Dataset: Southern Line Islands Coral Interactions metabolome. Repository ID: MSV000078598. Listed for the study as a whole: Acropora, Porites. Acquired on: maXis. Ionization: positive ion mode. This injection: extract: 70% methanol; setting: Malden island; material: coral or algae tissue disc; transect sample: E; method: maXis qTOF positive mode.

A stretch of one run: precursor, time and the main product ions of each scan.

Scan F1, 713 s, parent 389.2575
strong (>30%): 389.252
medium (5-30%): 193.083 341.193 387.231 387.285
weak (<5%): 149.133 165.058 184.977 207.203 235.054 255.123 289.158 294.841 321.154 323.262 324.161 345.167 347.167

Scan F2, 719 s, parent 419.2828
strong (>30%): 125.024 140.096 166.049 189.139 224.212 246.199 249.185 275.197 293.139 305.214 319.219 319.252 359.301 361.253 401.202 417.251 417.288 417.373

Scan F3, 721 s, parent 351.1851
strong (>30%): 145.101 147.093 167.108 181.081 185.172 193.085 208.041 210.113 221.112 221.201 249.113 277.192 289.185 289.212 293.145 294.134 311.116 349.186

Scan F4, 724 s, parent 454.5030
strong (>30%): 226.250 254.285 454.497
medium (5-30%): 128.150 129.071 191.148 200.204 229.857 230.246 256.264 257.267 258.279 282.308 291.121 436.482 437.494 451.291 452.483

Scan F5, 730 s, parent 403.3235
strong (>30%): 124.126 132.100 138.026 169.045 223.138 234.112 246.164 255.160 269.288 277.174 287.741 295.110 319.216 345.185 359.262 359.304 385.178 401.252

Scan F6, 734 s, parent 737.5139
strong (>30%): 226.953 350.231 362.921 411.070 452.489 453.498 461.339 498.919 522.602 523.589 735.342 735.479
medium (5-30%): 289.068 364.262 395.044 473.954 521.192 533.353

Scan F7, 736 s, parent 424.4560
strong (>30%): 172.168 181.083 295.147 359.186 424.455
medium (5-30%): 106.072 138.027 154.155 158.959 161.094 179.113 182.189 190.180 191.102 213.133 219.026 280.917 309.138

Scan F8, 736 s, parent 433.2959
strong (>30%): 158.964 431.262 431.339
medium (5-30%): 179.068 207.136 223.136 226.952 235.104 251.128 303.237 332.127 371.218 371.255 375.251 415.290 431.179 431.407 431.441

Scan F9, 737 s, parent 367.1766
strong (>30%): 123.040 130.161 147.118 149.094 164.920 165.049 177.091 185.043 194.046 205.118 223.859 237.120 251.093 279.151 289.118 311.145 365.187 365.264

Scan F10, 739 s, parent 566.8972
strong (>30%): 226.951
medium (5-30%): 158.964 254.287 284.292 285.295 563.373 563.470 564.374 564.607 565.351
weak (<5%): 74.918 132.984 141.162 282.312 399.174 464.524 465.506 497.227

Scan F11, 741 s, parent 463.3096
strong (>30%): 158.963 193.089 279.193 303.231 375.247 403.316 460.348 461.227 461.266 461.357
medium (5-30%): 195.093 335.195 337.167 389.255 395.205 443.343 460.810 461.186

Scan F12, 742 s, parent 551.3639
strong (>30%): 254.284 282.315 549.321 549.364
medium (5-30%): 104.994 154.053 158.962 240.273 284.292 293.167 337.183 464.522 481.328 489.405 521.588 536.558 549.424 549.585

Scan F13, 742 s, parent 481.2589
strong (>30%): 256.262 312.158 478.313 479.271 481.253
medium (5-30%): 105.069 163.066 177.167 189.133 246.817 249.109 282.150 301.158 347.147 362.241 422.464 461.257 479.237

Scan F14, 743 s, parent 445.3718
strong (>30%): 158.978 207.099 216.161 235.089 235.210 255.122 277.140 305.206 307.139 385.211 385.266 387.227 409.263 442.405 443.217 443.325 443.335 443.408

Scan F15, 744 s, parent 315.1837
strong (>30%): 107.085 108.077 125.090 134.107 153.049 158.083 167.073 169.086 203.024 207.134 218.176 254.760 259.125 268.205 272.160 284.173

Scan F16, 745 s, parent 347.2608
strong (>30%): 92.978 105.072 123.122 151.115 164.108 165.054 179.139 201.120 213.013 226.115 229.100 274.171 275.148 277.112 281.102 289.164 345.158 345.319

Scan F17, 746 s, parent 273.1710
strong (>30%): 62.929 121.099 123.120 184.112 200.103 201.092 227.887 264.312
medium (5-30%): 104.136 201.115

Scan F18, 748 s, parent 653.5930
strong (>30%): 109.113 191.181 217.152 242.917 245.051 253.073 263.167 273.212 273.772 279.173 305.151 311.001 435.237 520.586 569.530 651.378 651.426 651.571

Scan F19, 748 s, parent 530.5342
strong (>30%): 176.154 209.073 265.212 277.140 294.219 303.153 303.228 376.262 413.258 443.330 446.372 509.321 514.391 526.085 527.411 528.305 528.435 530.528

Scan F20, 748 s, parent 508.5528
strong (>30%): 254.283 256.265 284.302 464.518 505.333 506.336
medium (5-30%): 180.142 223.093 255.299 277.136 279.118 296.333 349.183 381.181 391.324 398.415 447.337 505.419

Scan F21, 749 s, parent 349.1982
strong (>30%): 109.100 123.082 139.073 176.078 186.123 192.073 209.078 209.107 219.092 223.052 230.838 235.124 261.144 275.144 276.238 293.129 332.150 347.202

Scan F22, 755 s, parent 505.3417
strong (>30%): 505.335
medium (5-30%): 193.077 253.102 263.123 291.148 333.174 347.249 375.320 387.111 415.407 458.290 459.347 502.365 502.396 502.412 503.279 503.314 503.397

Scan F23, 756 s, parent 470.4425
strong (>30%): 116.051 121.101 123.038 131.082 148.076 156.095 172.112 189.161 226.954 254.288 259.167 272.145 405.170 405.311 467.238 467.501 468.505 468.788

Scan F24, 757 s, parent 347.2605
strong (>30%): 99.042 123.038 123.074 123.093 125.093 138.101 141.092 165.065 174.113 203.103 213.010 235.127 247.130 256.157 279.163 291.158 305.217 345.203

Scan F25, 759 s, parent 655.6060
strong (>30%): 189.018 197.076 217.120 219.136 226.946 237.066 250.021 263.125 349.120 361.267 430.306 471.891 541.527 585.550 589.427 639.478 653.384 653.584

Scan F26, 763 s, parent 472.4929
strong (>30%): 116.053 472.486
medium (5-30%): 122.033 123.040 172.113 203.118 208.078 220.181 249.191 291.087 334.171 347.182 359.256 429.329 430.340 438.771 468.797 470.440

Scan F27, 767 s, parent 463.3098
strong (>30%): 121.065 122.115 123.116 158.964 181.087 193.080 219.135 291.160 371.229 377.230 391.251 403.241 405.240 460.316 461.231 461.277 461.321 461.361

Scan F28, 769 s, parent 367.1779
strong (>30%): 109.100 121.061 123.120 127.069 139.113 164.924 185.110 193.081 215.104 255.158 277.149 288.161 307.156 311.186 365.190
medium (5-30%): 213.130 219.099 242.088

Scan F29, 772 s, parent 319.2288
strong (>30%): 93.065 120.869 123.081 137.092 145.109 163.072 217.035 222.123 227.158 234.119 235.134 261.144 264.131 264.157 273.138 275.154 280.155 302.255

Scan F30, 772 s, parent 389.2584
strong (>30%): 109.110 123.040 153.071 178.989 183.057 184.985 194.089 221.159 235.130 261.147 277.150 279.286 287.147 299.217 300.220 333.172 333.217 387.229

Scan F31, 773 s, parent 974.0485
strong (>30%): 466.498 467.499 508.544
medium (5-30%): 226.949 362.927 363.922 430.908 468.505 498.903 509.549 510.550 512.560 566.887 634.879 702.862 970.667
weak (<5%): 254.081 413.411

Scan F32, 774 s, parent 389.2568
strong (>30%): 50.078 122.096 135.118 178.990 193.087 207.094 219.104 231.855 279.150 302.213 331.191 332.183 336.200 342.754 347.226 386.790 387.236 387.283

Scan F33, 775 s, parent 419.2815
strong (>30%): 112.047 207.071 209.087 213.122 247.162 251.127 265.099 279.158 281.142 293.134 361.163 361.194 361.224 362.284 417.212 417.249 417.287 417.335

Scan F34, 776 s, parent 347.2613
strong (>30%): 121.096 123.076 132.989 191.065 219.090 237.107 243.052 261.173 277.139 278.974 285.185 287.151 289.143 291.153 330.256 331.189 345.149 347.262

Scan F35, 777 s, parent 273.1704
strong (>30%): 119.086 120.989 137.095 159.122 167.077 168.989 176.139 183.098 184.107 260.274 261.141 271.220

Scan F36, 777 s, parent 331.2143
strong (>30%): 93.071 112.949 123.082 139.113 163.077 205.083 237.171 240.163 240.264 242.129 248.143 263.123 263.156 275.122 275.161 279.926 315.163 329.184

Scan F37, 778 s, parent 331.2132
strong (>30%): 331.211
medium (5-30%): 109.105 109.151 126.099 137.098 201.127 226.254 229.086 244.066 262.137 263.127 268.272 273.171 289.335 297.003 313.156 327.075 329.204

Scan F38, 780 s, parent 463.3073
strong (>30%): 461.286 463.301
medium (5-30%): 165.087 193.085 235.130 239.098 249.189 252.129 292.199 295.160 303.203 304.197 347.191 373.369 443.352 444.360 461.211 461.363

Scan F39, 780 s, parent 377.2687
strong (>30%): 97.068 124.103 134.099 140.047 156.830 158.974 161.096 175.032 233.079 247.169 263.194 317.185 317.206 319.211 321.195 331.260 359.261 375.247

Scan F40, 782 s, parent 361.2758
strong (>30%): 90.977 158.965 289.170 359.256
medium (5-30%): 123.038 163.148 180.986 191.114 193.081 205.079 226.950 261.179 303.196 305.197 321.132 343.220 345.140 361.281

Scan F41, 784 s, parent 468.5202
strong (>30%): 116.053 132.985 155.105 168.792 172.116 179.101 223.084 239.093 242.277 268.291 334.138 336.175 373.273 402.297 451.223 465.304 466.504 466.533

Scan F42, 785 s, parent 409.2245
strong (>30%): 118.970 124.025 124.118 135.005 179.107 180.072 191.054 250.188 293.175 308.191 318.258 322.200 339.210 342.915 349.197 407.194 407.232 407.270

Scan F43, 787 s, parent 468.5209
strong (>30%): 123.046 151.078 158.962 172.111 214.823 233.114 239.108 254.287 258.321 275.097 309.162 318.789 347.196 399.138 435.291 450.501 451.507 466.280

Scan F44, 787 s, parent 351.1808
strong (>30%): 117.056 121.063 125.021 135.042 137.092 177.149 205.079 237.106 259.131 289.140 349.180
medium (5-30%): 163.074 164.922 195.061 245.153 265.179 291.198 331.182

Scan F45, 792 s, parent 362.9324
strong (>30%): 158.964 361.186
medium (5-30%): 90.974 112.997 123.045 150.065 180.160 203.047 207.100 226.949 251.093 275.038 275.124 293.155 297.210 319.163 361.216 361.345

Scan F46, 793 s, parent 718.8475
strong (>30%): 226.950 242.924 310.912 362.926 378.899 430.922 446.891
medium (5-30%): 180.101 251.123 294.932 321.171 347.218 353.245 421.283 432.952 459.418 522.601 715.603

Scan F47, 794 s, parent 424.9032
strong (>30%): 220.933 288.921
medium (5-30%): 123.117 124.082 131.089 133.085 158.963 177.111 214.919 221.932 242.930 273.087 274.774 277.081 293.178 300.924 413.767 423.194

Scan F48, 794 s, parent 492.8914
strong (>30%): 158.963 288.918
medium (5-30%): 138.040 152.943 220.932 249.812 270.322 280.161 289.275 318.889 321.132 361.329 363.819 472.300 490.193 491.223 491.302 491.335

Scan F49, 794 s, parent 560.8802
strong (>30%): 220.933 288.920
medium (5-30%): 88.969 122.097 140.070 158.962 179.061 203.921 237.158 279.096 289.218 289.925 292.925 298.914 305.091 343.235 361.208 525.345

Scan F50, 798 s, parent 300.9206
strong (>30%): 65.928 90.987 140.144 141.094 162.920 197.032 198.947 200.872 201.084 214.104 214.920 224.064 232.860 239.137 243.919 247.936 253.929 256.125

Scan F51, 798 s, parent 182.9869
strong (>30%): 97.969 98.961 100.929 108.094 112.955 116.934 116.972 118.946 125.053 126.964 130.952 132.943 134.942 139.007 141.959 142.975 143.051 152.963

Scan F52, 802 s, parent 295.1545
strong (>30%): 104.925 136.080 140.916 162.917 167.934 172.860 177.088 178.899 187.143 188.947 192.883 195.966 204.952 214.914 217.921 249.905 254.916 281.112

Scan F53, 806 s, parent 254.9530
strong (>30%): 48.970 105.078 120.925 129.032 132.904 153.027 163.912 165.901 170.958 176.924 179.917 183.906 193.904 194.031 207.020 217.933 218.933 234.937

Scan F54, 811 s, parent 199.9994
strong (>30%): 94.936 96.939 102.941 106.990 118.999 120.955 122.948 135.944 138.964 140.953 142.957 155.974 156.973 157.963 174.984 176.978 191.041 196.931

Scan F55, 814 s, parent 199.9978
strong (>30%): 73.965 94.938 120.953 122.954 128.953 131.954 138.948 138.962 139.947 139.969 140.919 140.957 141.962 150.956 156.960 174.975 176.973
medium (5-30%): 116.975

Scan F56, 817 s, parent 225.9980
strong (>30%): 98.958 100.937 118.968 120.954 128.908 135.948 138.961 140.009 149.118 156.974 166.953 170.966 174.981 176.887 184.106 184.970 195.106 203.939

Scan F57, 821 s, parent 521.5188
strong (>30%): 135.051 150.963 299.166 306.848 364.902 394.421 395.469 396.091 401.357 421.986 422.784 424.386 433.794 448.373 451.485 477.794 499.834 509.964

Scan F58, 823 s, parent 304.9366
strong (>30%): 97.062 145.111 157.104 171.977 175.120 207.051 222.981 227.885 228.877 238.887 245.890 247.093 255.880 260.106 261.907 263.911 281.917 284.929

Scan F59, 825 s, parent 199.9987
strong (>30%): 89.954 114.933 116.978 120.954 122.947 124.959 126.947 134.938 138.953 139.927 140.959 146.934 150.957 156.959 160.137 174.977 176.975 189.862

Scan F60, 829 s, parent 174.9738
strong (>30%): 96.940 130.952 131.089 133.955 138.963 156.959 174.972
medium (5-30%): 106.990 120.957 127.010 153.949 158.968

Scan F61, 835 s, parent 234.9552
strong (>30%): 136.919 154.120 160.909 162.808 165.899 167.916 168.924 172.944 175.028 176.131 182.019 198.929 211.937 212.979 217.942 218.957
medium (5-30%): 158.079 168.970

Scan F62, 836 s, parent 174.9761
strong (>30%): 120.930 129.066 132.907 136.976 138.949 140.959 156.961 156.989 157.963 174.978
medium (5-30%): 98.033

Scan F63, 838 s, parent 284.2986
strong (>30%): 123.078 126.101 138.961 154.899 164.984 184.874 232.969 234.945 236.969 244.930 254.907 268.813
medium (5-30%): 90.877 197.076

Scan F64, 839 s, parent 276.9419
strong (>30%): 149.018 152.927 156.987 167.919 194.020 198.932 198.972 200.948 201.951 205.083 213.918 215.911 216.069 216.942 221.115 234.952 238.927 252.014
